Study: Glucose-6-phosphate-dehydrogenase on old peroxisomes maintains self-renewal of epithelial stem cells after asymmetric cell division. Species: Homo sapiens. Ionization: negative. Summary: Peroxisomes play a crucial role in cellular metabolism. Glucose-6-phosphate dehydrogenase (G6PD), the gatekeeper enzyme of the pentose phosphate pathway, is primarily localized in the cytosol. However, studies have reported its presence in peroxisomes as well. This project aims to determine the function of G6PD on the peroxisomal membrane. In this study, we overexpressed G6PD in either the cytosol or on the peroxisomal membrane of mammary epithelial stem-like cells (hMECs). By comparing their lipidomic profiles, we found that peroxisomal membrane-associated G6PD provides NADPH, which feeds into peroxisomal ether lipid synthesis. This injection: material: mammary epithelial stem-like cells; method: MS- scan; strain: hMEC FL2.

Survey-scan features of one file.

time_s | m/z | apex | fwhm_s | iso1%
36 | 404.100 | 2.9e3 | 8 | -
39 | 456.100 | 3.1e3 | 14 | -
39 | 523.000 | 2.8e3 | 14 | -
171 | 553.300 | 1.6e3 | 39 | 35
174 | 573.300 | 2.4e4 | 28 | 27
174 | 709.300 | 5.2e2 | 20 | -
177 | 572.300 | 1.9e3 | 25 | -
177 | 642.300 | 6.1e2 | 31 | -
179 | 573.400 | 3.1e4 | 20 | -
182 | 485.300 | 2.3e4 | 31 | 24
222 | 621.200 | 5.3e2 | 25 | -
252 | 486.200 | 4.3e2 | 20 | -
297 | 408.300 | 3.1e3 | 17 | -
370 | 520.800 | 6.4e2 | 22 | -
468 | 452.800 | 3.1e2 | 14 | -
499 | 805.400 | 3.9e2 | 20 | -
575 | 594.400 | 3.3e3 | 11 | 47
583 | 748.400 | 1.3e3 | 31 | -
600 | 827.400 | 2.6e3 | 14 | -
942 | 858.700 | 3.4e3 | 14 | -
967 | 452.800 | 4.6e2 | 31 | -
1021 | 858.700 | 7.8e2 | 34 | -
1026 | 860.700 | 2.5e3 | 31 | -
1136 | 788.700 | 1.2e3 | 22 | -
1147 | 790.700 | 6.4e2 | 22 | -
1150 | 588.800 | 6.6e2 | 11 | -
1253 | 401.000 | 4.0e2 | 17 | -
1267 | 435.800 | 3.9e2 | 20 | -
1279 | 452.800 | 7.6e2 | 25 | -
1301 | 520.800 | 3.2e3 | 31 | -
1396 | 588.800 | 8.9e2 | 20 | -
1399 | 452.800 | 1.5e3 | 20 | -
1413 | 453.000 | 1.3e3 | 31 | -
1413 | 792.800 | 4.3e2 | 20 | -
1427 | 578.800 | 5.6e2 | 25 | -
1430 | 578.700 | 7.8e2 | 34 | -
1441 | 792.800 | 5.7e2 | 22 | -
1464 | 656.800 | 8.1e2 | 25 | -
1494 | 588.800 | 1.5e3 | 34 | -
1494 | 724.800 | 6.4e2 | 28 | -
1508 | 402.000 | 7.5e2 | 14 | -
1542 | 646.800 | 8.0e2 | 20 | -
1545 | 520.800 | 1.2e3 | 31 | -
1587 | 588.800 | 1.8e3 | 31 | -
1590 | 656.800 | 1.3e3 | 28 | -
1590 | 792.800 | 1.3e3 | 25 | -
1590 | 400.800 | 6.9e2 | 28 | -
1593 | 468.800 | 7.8e2 | 20 | -
1595 | 604.800 | 8.2e2 | 28 | -
